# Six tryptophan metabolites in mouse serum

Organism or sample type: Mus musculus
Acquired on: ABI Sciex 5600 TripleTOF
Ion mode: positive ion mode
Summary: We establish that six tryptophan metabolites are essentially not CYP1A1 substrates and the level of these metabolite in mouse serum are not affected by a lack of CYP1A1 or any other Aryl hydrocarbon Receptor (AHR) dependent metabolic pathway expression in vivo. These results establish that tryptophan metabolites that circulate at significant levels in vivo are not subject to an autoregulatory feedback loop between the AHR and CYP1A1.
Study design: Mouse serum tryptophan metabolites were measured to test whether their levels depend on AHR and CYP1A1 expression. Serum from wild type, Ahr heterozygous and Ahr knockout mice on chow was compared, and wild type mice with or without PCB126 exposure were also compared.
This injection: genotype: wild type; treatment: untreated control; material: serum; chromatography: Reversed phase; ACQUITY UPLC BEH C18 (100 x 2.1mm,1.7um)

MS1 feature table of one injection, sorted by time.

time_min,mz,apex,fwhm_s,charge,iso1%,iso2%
18.14,122.0961,1.9e3,190,-,-,-
18.14,413.2670,1.8e3,40,-,-,-
18.14,476.3032,5.1e2,14,-,-,-
18.14,100.9564,4.0e2,17,-,-,-
18.14,581.3007,3.9e2,19,-,-,-
18.14,99.9691,3.7e2,17,-,-,-
18.14,158.9617,3.3e2,17,-,-,-
18.14,241.8846,2.7e2,14,-,-,-
18.14,154.9663,2.5e2,12,-,-,-
18.14,427.2511,2.3e2,12,-,-,-
18.18,478.3288,2.9e2,12,-,-,-
18.26,123.0990,2.8e2,17,-,-,-
18.30,184.0732,6.3e2,29,-,-,-
18.33,500.4831,1.7e3,33,-,-,-
18.33,353.1645,1.2e3,14,-,-,-
18.33,211.1331,6.4e2,21,-,-,-
18.37,341.1616,2.0e3,17,-,-,-
18.37,393.2021,1.8e3,14,-,-,-
18.37,295.2288,1.8e3,12,-,-,-
18.37,297.2425,1.8e3,12,-,-,-
18.37,425.3085,1.7e3,45,-,-,-
18.37,342.1644,1.7e3,12,-,-,-
18.37,185.1538,1.6e3,12,-,-,-
18.37,639.3907,1.5e3,12,-,-,-
18.37,518.3200,1.4e3,24,-,-,-
18.37,207.1753,1.4e3,12,-,-,-
18.37,437.0945,1.4e3,10,-,-,-
18.37,183.1380,1.4e3,12,-,-,-
18.37,600.4341,1.4e3,14,-,-,-
18.37,179.1436,1.3e3,12,-,-,-
18.37,266.1730,1.3e3,17,-,-,-
18.37,483.3542,1.1e3,105,-,-,-
18.37,171.1381,1.1e3,12,-,-,-
18.37,181.1589,1.1e3,10,-,-,-
18.37,569.3886,1.0e3,36,-,-,-
18.37,169.1229,1.0e3,14,-,-,-
18.37,363.1657,1.0e3,10,-,-,-
18.37,519.2626,9.4e2,12,-,-,-
18.37,380.1646,8.6e2,14,-,-,-
18.37,392.2913,8.2e2,43,-,-,-
18.37,139.1477,8.0e2,12,-,-,-
18.37,409.2834,7.9e2,21,-,-,-
18.37,175.1480,7.6e2,12,-,-,-
18.37,349.2013,7.3e2,14,-,-,-
18.37,163.1483,6.6e2,12,-,-,-
18.37,440.2880,6.5e2,19,-,-,-
18.37,189.1642,6.1e2,12,-,-,-
18.41,352.1700,1.9e3,17,-,-,-
18.41,193.1589,1.8e3,14,-,-,-
18.41,378.2436,1.7e3,21,-,-,-
18.41,319.2251,1.6e3,14,-,-,-
18.41,649.4638,1.6e3,10,-,-,-
18.41,199.1690,1.5e3,14,-,-,-
18.41,165.1282,1.4e3,12,-,-,-
18.41,376.1724,1.4e3,12,-,-,-
18.41,387.2355,1.3e3,14,-,-,-
18.41,362.2703,1.3e3,38,2,46,-
18.41,317.2107,1.3e3,12,-,-,-
18.41,341.1980,1.2e3,19,-,-,-
18.41,251.1842,1.2e3,64,-,-,-
18.41,125.1331,1.1e3,12,-,-,-
18.41,432.2843,1.1e3,19,-,-,-
18.41,519.3227,1.1e3,24,-,-,-
18.41,360.2172,1.1e3,17,-,-,-
18.41,157.1213,1.0e3,10,-,-,-
18.41,111.1162,1.0e3,10,-,-,-
18.41,421.2324,8.9e2,24,-,-,-
18.41,344.1598,8.8e2,12,-,-,-
18.41,502.3855,8.7e2,14,-,-,-
18.41,621.4174,8.7e2,19,-,-,-
18.41,128.9618,8.1e2,19,-,-,-
18.41,383.1840,7.6e2,17,-,-,-
18.41,324.2400,7.4e2,19,-,-,-
18.41,528.3749,7.0e2,107,-,-,-
18.41,844.5294,6.3e2,24,-,-,-
18.41,414.2707,6.2e2,33,-,-,-
18.41,140.0683,5.9e2,71,-,-,-
18.41,377.7427,5.1e2,29,-,-,-
18.41,348.2028,4.4e2,57,-,-,-
18.41,591.3744,4.2e2,45,-,-,-
18.45,459.2268,1.8e3,19,-,-,-
18.45,335.1257,1.7e3,10,-,-,-
18.45,385.1821,1.5e3,21,-,-,-
18.45,397.1842,1.5e3,95,-,-,-
18.45,453.3061,1.5e3,19,-,-,-
18.45,497.2762,1.3e3,12,-,-,-
18.45,369.3524,1.2e3,83,-,-,-
18.45,739.5159,1.2e3,19,-,-,-
18.45,313.1620,1.1e3,64,-,-,-
18.45,584.4717,1.0e3,14,-,-,-
18.45,616.4599,1.0e3,19,-,-,-
18.45,382.2766,1.0e3,26,-,-,-
18.45,407.3152,9.6e2,12,-,-,-
18.45,385.2277,9.4e2,21,-,-,-
18.45,824.4699,9.3e2,17,-,-,-
18.45,60.0442,8.2e2,121,-,-,-
18.45,541.3947,8.1e2,88,-,-,-
18.45,385.3416,7.6e2,31,-,-,-
18.45,481.3015,7.6e2,17,-,-,-
18.45,412.2911,7.0e2,43,-,-,-
18.45,371.2057,6.7e2,19,-,-,-
18.45,823.4674,6.3e2,21,-,-,-
18.45,457.2337,6.0e2,31,-,-,-
18.45,435.2509,5.4e2,24,-,-,-
18.45,471.3363,4.7e2,17,-,-,-
18.45,436.3388,4.5e2,36,-,-,-
18.49,598.4302,1.6e3,29,-,-,-
18.49,581.4064,1.2e3,29,-,-,-
18.49,603.3864,1.2e3,26,-,-,-
18.49,691.5378,1.1e3,19,-,-,-
18.49,353.2387,1.1e3,7,-,-,-
18.49,395.2641,1.0e3,26,-,-,-
18.49,781.5008,9.9e2,26,-,-,-
18.49,236.1681,8.2e2,17,-,-,-
18.49,501.4849,7.5e2,26,-,-,-
18.49,108.0806,6.7e2,188,-,-,-
18.49,429.2446,5.9e2,24,-,-,-
18.49,556.3712,4.5e2,48,-,-,-
18.53,379.2831,1.8e3,12,-,-,-
18.53,443.3356,7.4e2,40,-,-,-
18.53,629.3090,5.9e2,21,-,-,-
18.53,399.2531,5.0e2,38,-,-,-
18.53,605.3876,4.7e2,26,-,-,-
18.57,546.3558,1.4e3,12,-,-,-
18.57,568.3403,1.3e3,21,-,-,-
18.57,544.3400,1.1e3,29,-,-,-
18.57,525.3673,1.1e3,55,-,-,-
18.57,545.3859,1.1e3,36,-,-,-
18.57,463.3267,4.7e2,21,-,-,-
18.61,381.2051,8.4e2,12,-,-,-
18.61,440.3179,5.5e2,21,-,-,-
18.61,822.5591,4.8e2,14,-,-,-
18.61,468.3216,4.5e2,45,-,-,-
18.61,297.2790,4.5e2,31,-,-,-
18.65,413.3236,1.4e3,31,1,30,-
18.65,323.2584,1.2e3,10,-,-,-
18.65,408.3692,1.2e3,29,1,43,-
18.65,369.2986,9.0e2,19,-,-,-
18.65,391.3436,5.9e2,29,-,-,-
18.65,97.9996,3.0e2,45,-,-,-
18.69,870.5503,5.8e2,17,-,-,-
18.69,274.2751,5.0e2,29,-,-,-
18.69,427.3123,4.1e2,14,-,-,-
18.69,364.3429,3.5e2,24,-,-,-
18.73,309.1316,1.4e3,107,-,-,-
18.73,816.5398,9.9e2,12,1,81,-
18.73,609.4688,9.0e2,19,-,-,-
18.73,343.1731,8.7e2,21,-,-,-
18.73,678.4706,8.5e2,12,-,-,-
18.73,539.2779,6.3e2,17,-,-,-
18.73,396.2623,5.9e2,40,-,-,-
18.73,716.4289,5.8e2,7,-,-,-
18.73,271.1159,5.6e2,48,-,-,-
18.73,384.2976,4.6e2,26,-,-,-
18.73,279.0944,3.8e2,26,-,-,-
18.73,211.0943,3.1e2,12,-,-,-
18.73,407.1712,2.6e2,14,-,-,-
18.73,186.9815,2.4e2,38,-,-,-
18.77,511.3528,1.4e3,26,-,-,-
18.77,846.5501,1.1e3,14,1,78,-
18.77,335.2951,4.8e2,29,-,-,-
18.77,558.4209,4.2e2,29,-,-,-
18.77,304.1753,3.9e2,31,-,-,-
18.81,304.6657,1.9e3,10,-,-,-
18.81,642.3721,1.3e3,10,-,-,-
18.81,325.1787,1.3e3,12,-,-,-
18.81,305.1631,1.2e3,12,-,-,-
18.81,636.3568,1.1e3,10,-,-,-
18.81,647.3220,1.0e3,10,-,-,-
18.81,545.3949,9.7e2,10,-,-,-
18.81,571.3791,9.7e2,10,-,-,-
18.81,305.6648,8.8e2,12,-,-,-
18.81,308.2034,8.7e2,12,-,-,-
18.81,864.6164,8.3e2,10,-,-,-
18.81,654.3240,6.6e2,12,-,-,-
18.81,563.3803,6.1e2,29,-,-,-
18.81,438.3796,5.0e2,33,-,-,-
18.81,517.2988,4.5e2,14,-,-,-
18.81,526.3647,4.2e2,48,-,-,-
18.81,503.3197,3.5e2,21,-,-,-
18.81,482.4064,3.3e2,36,-,-,-
18.81,123.0980,3.3e2,31,-,-,-
18.81,195.1018,3.3e2,45,-,-,-
18.81,69.9933,3.1e2,38,-,-,-
18.81,261.1309,3.0e2,45,-,-,-
18.81,357.1510,3.0e2,57,-,-,-
18.85,501.3778,1.3e3,31,1,41,-
18.85,540.4471,1.2e3,26,1,52,-
18.85,591.3678,8.4e2,12,-,-,-
18.85,353.1583,8.3e2,40,-,-,-
18.85,619.4793,6.9e2,19,-,-,-
18.85,630.4486,6.8e2,21,-,-,-
18.85,395.3665,6.6e2,21,-,-,-
18.85,500.3789,6.5e2,36,-,-,-
18.85,316.1812,6.1e2,14,-,-,-
18.85,337.2250,6.1e2,45,-,-,-
18.85,284.2955,5.1e2,17,-,-,-
18.85,236.1645,3.9e2,45,-,-,-
18.85,348.2009,3.8e2,38,-,-,-
18.85,579.2694,3.5e2,26,-,-,-
18.85,448.2964,3.5e2,31,-,-,-
18.89,402.3345,1.1e3,14,1,43,-
18.89,583.4046,9.1e2,50,-,-,-
18.89,583.3251,8.0e2,48,1,35,-
18.89,498.3306,5.1e2,26,-,-,-
18.89,485.3542,4.9e2,33,-,-,-
18.89,480.2803,4.9e2,26,-,-,-
18.89,715.9240,4.4e2,24,-,-,-
18.89,532.3548,4.4e2,21,-,-,-
18.89,699.4939,3.7e2,14,-,-,-
18.89,330.1987,3.4e2,29,-,-,-
18.89,382.2437,3.3e2,40,-,-,-
18.89,244.1915,3.2e2,26,-,-,-
18.89,385.2215,3.0e2,62,-,-,-
18.89,385.3454,2.8e2,21,-,-,-
18.93,802.5366,6.2e2,24,-,-,-
18.93,568.3376,5.2e2,31,-,-,-
18.93,557.2911,4.2e2,21,-,-,-
18.97,860.6031,5.4e2,19,-,-,-
18.97,319.2252,2.1e2,14,-,-,-
19.01,500.3383,1.9e2,14,-,-,-
19.01,361.2727,1.8e2,17,-,-,-
19.05,319.2639,7.3e2,17,-,-,-
19.05,399.2116,6.9e2,12,-,-,-
19.05,254.2122,4.8e2,10,-,-,-
19.05,305.1582,4.5e2,24,-,-,-
19.05,421.2342,4.4e2,26,-,-,-
19.05,278.2102,3.4e2,10,-,-,-
19.05,373.1866,3.1e2,24,-,-,-
19.05,67.0215,3.0e2,40,-,-,-
19.05,344.2768,2.8e2,21,-,-,-
19.05,337.1035,2.6e2,19,-,-,-
19.05,286.1341,2.6e2,33,-,-,-
19.05,458.2372,2.4e2,14,-,-,-
19.05,367.3362,2.2e2,10,-,-,-
19.05,534.3351,2.2e2,26,-,-,-
19.05,344.1764,1.9e2,26,-,-,-
19.09,213.1100,1.9e3,223,1,13,-
19.09,705.5552,1.5e3,19,-,-,-
19.09,454.3025,8.0e2,45,-,-,-
19.09,504.3240,7.5e2,26,-,-,-
19.09,646.3067,6.6e2,19,-,-,-
19.09,672.5251,6.3e2,10,-,-,-
19.09,471.3388,5.2e2,17,-,-,-
19.09,842.5994,4.9e2,19,-,-,-
19.09,498.3630,4.5e2,12,-,-,-
19.09,383.1847,4.4e2,17,-,-,-
19.09,410.2780,4.3e2,59,-,-,-
19.09,727.4849,4.2e2,21,-,-,-
19.09,440.2853,3.8e2,19,-,-,-
19.09,274.1709,3.4e2,33,-,-,-
19.09,365.1384,3.4e2,43,-,-,-
19.09,429.2466,3.4e2,31,-,-,-
19.09,211.0945,3.3e2,36,-,-,-
19.09,568.3052,3.2e2,21,-,-,-
19.09,311.1452,3.1e2,21,-,-,-
19.09,433.1812,3.0e2,12,-,-,-
19.09,655.4285,3.0e2,24,-,-,-
19.09,417.2092,2.7e2,24,-,-,-
19.09,184.8851,2.5e2,31,-,-,-
19.09,140.9949,2.4e2,43,-,-,-
19.09,336.1294,2.3e2,17,-,-,-
19.09,56.0119,2.0e2,24,-,-,-
19.09,101.0592,2.0e2,26,-,-,-
19.13,509.2814,1.1e3,31,1,34,-
19.13,415.2346,5.9e2,29,-,-,-
19.13,531.2672,4.4e2,24,-,-,-
19.13,601.3328,4.3e2,21,-,-,-
19.13,452.2245,3.8e2,14,-,-,-
19.13,536.2791,3.5e2,14,-,-,-
19.13,341.1565,2.5e2,29,-,-,-
19.13,481.2980,2.3e2,21,-,-,-
19.13,363.2884,2.2e2,17,-,-,-
19.13,324.2018,1.9e2,21,-,-,-
19.13,241.1413,1.7e2,26,-,-,-
19.17,441.2536,1.8e3,12,1,30,15
19.17,198.1271,1.6e3,14,2,29,-
19.17,605.3080,1.4e3,19,1,43,-
19.17,623.3194,1.1e3,21,1,34,-
19.17,425.2735,8.9e2,14,-,-,-
19.17,376.2743,8.6e2,7,-,-,-
19.17,374.3277,7.3e2,14,-,-,-
19.17,385.2615,6.4e2,12,-,-,-
19.17,431.2277,5.8e2,17,-,-,-
19.17,493.2509,5.6e2,14,-,-,-
19.17,413.2202,4.4e2,19,-,-,-
19.17,247.2434,4.4e2,17,-,-,-
19.17,173.0786,4.1e2,48,-,-,-
19.17,190.1382,3.5e2,12,-,-,-
19.17,411.2745,3.5e2,14,-,-,-
19.17,437.2717,2.8e2,29,-,-,-
19.17,343.1389,2.4e2,17,-,-,-
19.17,614.4125,2.3e2,26,-,-,-
19.17,275.1614,2.0e2,19,-,-,-
19.17,299.1819,1.7e2,33,-,-,-
19.17,149.0226,1.6e2,24,-,-,-
19.21,645.3023,1.1e3,19,-,-,-
19.21,355.2847,4.5e2,19,-,-,-
19.21,513.1840,4.1e2,17,-,-,-
19.21,398.1864,3.5e2,21,-,-,-
19.21,393.2580,3.5e2,14,-,-,-
19.21,633.4567,3.3e2,10,-,-,-
19.21,437.2378,3.2e2,19,-,-,-
19.21,418.2487,3.0e2,29,-,-,-
19.21,349.1878,2.8e2,21,-,-,-
19.21,257.2484,2.0e2,21,-,-,-
19.21,272.1543,2.0e2,26,-,-,-
19.21,518.3165,2.0e2,19,-,-,-
19.21,183.9643,1.6e2,19,-,-,-
19.21,449.1947,1.5e2,14,-,-,-
19.25,410.2120,1.8e3,19,-,-,-
19.25,578.4182,1.6e3,14,1,42,-
19.25,411.2179,8.9e2,19,-,-,-
19.25,157.0840,3.2e2,64,-,-,-
19.25,584.4056,3.2e2,19,-,-,-
19.25,374.2239,2.9e2,45,-,-,-
19.25,555.2936,2.8e2,17,-,-,-
19.25,345.1855,2.0e2,19,-,-,-
19.29,575.3411,3.4e2,29,-,-,-
19.29,358.1995,3.2e2,24,-,-,-
19.29,473.2711,3.0e2,36,-,-,-
19.29,149.9871,2.9e2,12,-,-,-
19.29,146.9773,2.7e2,26,-,-,-
19.29,490.3059,2.6e2,31,-,-,-
19.29,234.0980,2.6e2,14,-,-,-
19.29,308.2101,2.0e2,17,-,-,-
19.29,61.0075,1.8e2,17,-,-,-
19.36,368.2667,2.6e2,17,-,-,-
19.36,289.2016,1.9e2,17,-,-,-
19.44,209.9346,2.8e2,40,-,-,-
19.44,135.9259,2.5e2,24,-,-,-
19.48,172.9566,1.2e3,19,-,-,-
19.48,126.9689,1.1e3,29,-,-,-
19.48,172.9774,9.4e2,29,-,-,-
19.48,505.3337,7.0e2,100,-,-,-
19.48,253.9088,6.3e2,12,-,-,-
19.48,314.8272,4.9e2,14,-,-,-
19.48,312.8304,4.6e2,19,-,-,-
19.48,503.3200,4.1e2,31,-,-,-
19.48,561.3611,2.5e2,17,-,-,-
19.48,350.7815,2.3e2,12,-,-,-
19.48,290.8605,2.0e2,12,-,-,-
19.52,213.8893,9.8e2,19,-,-,-
19.52,370.8366,6.6e2,26,-,-,-
19.52,239.8900,5.9e2,19,-,-,-
19.52,348.7847,5.9e2,14,-,-,-
19.52,359.8184,5.1e2,19,-,-,-
19.52,274.8589,4.6e2,29,-,-,-
19.52,212.8815,4.5e2,17,-,-,-
19.52,377.7873,4.2e2,24,-,-,-
19.52,245.8613,3.9e2,19,-,-,-
19.52,410.7618,3.6e2,12,-,-,-
19.52,282.9100,3.3e2,21,-,-,-
19.52,129.9340,3.0e2,24,-,-,-
19.52,388.2439,2.1e2,24,-,-,-
19.56,358.8127,8.6e2,21,-,-,-
19.56,434.7125,5.4e2,26,-,-,-
19.56,255.8351,4.2e2,24,-,-,-
19.56,508.7146,4.2e2,12,-,-,-
19.56,260.8901,3.9e2,26,-,-,-
19.56,330.8138,3.7e2,14,-,-,-
19.56,463.7175,3.6e2,17,-,-,-
19.56,214.8935,3.6e2,19,-,-,-
19.56,397.2296,1.9e2,19,-,-,-
19.60,90.4896,1.0e3,21,-,-,-
19.60,537.7201,4.7e2,17,-,-,-
19.60,479.7134,4.0e2,14,-,-,-
19.60,583.4104,3.7e2,14,-,-,-
19.60,356.2822,2.7e2,19,-,-,-
19.60,511.8236,2.6e2,21,-,-,-
19.60,548.3487,2.1e2,24,-,-,-
19.60,71.4887,2.1e2,17,-,-,-
19.64,494.8134,1.5e3,24,-,-,-
19.64,123.9650,1.3e3,29,-,-,-
19.64,95.9531,8.0e2,26,-,-,-
19.64,248.8602,6.3e2,21,-,-,-
19.64,568.6463,5.3e2,12,-,-,-
19.64,471.7008,4.1e2,17,-,-,-
19.64,387.8148,3.7e2,24,-,-,-
19.64,552.6475,3.6e2,21,-,-,-
19.64,433.7302,3.0e2,24,-,-,-
19.64,573.8492,2.9e2,19,-,-,-
19.64,79.9422,2.3e2,21,-,-,-
19.68,120.9686,9.3e2,29,-,-,-
19.68,334.7889,8.3e2,21,-,-,-
19.68,260.8703,7.8e2,17,-,-,-
19.68,481.7232,6.7e2,17,-,-,-
19.68,104.9584,6.3e2,29,-,-,-
19.68,452.7244,5.6e2,26,-,-,-
19.68,329.8078,4.4e2,24,-,-,-
19.68,413.7671,3.6e2,14,-,-,-
19.68,472.6927,3.3e2,19,-,-,-
19.68,354.7673,3.2e2,17,-,-,-
19.68,421.7905,2.8e2,24,-,-,-
19.68,523.7190,2.5e2,19,-,-,-
19.68,297.8637,2.4e2,21,-,-,-
19.72,525.7181,8.4e2,21,-,-,-
19.72,597.6459,5.7e2,29,-,-,-
19.72,451.7146,3.8e2,12,-,-,-
19.72,391.7841,3.5e2,29,-,-,-
19.72,318.8868,3.5e2,14,-,-,-
19.72,320.8801,3.1e2,19,-,-,-
19.72,355.7609,3.0e2,26,-,-,-
19.72,98.4483,2.9e2,21,-,-,-
19.76,361.7977,6.7e2,24,-,-,-
19.76,97.0001,2.6e2,24,-,-,-
19.76,402.2209,2.5e2,40,-,-,-
19.80,492.8183,4.3e2,17,-,-,-
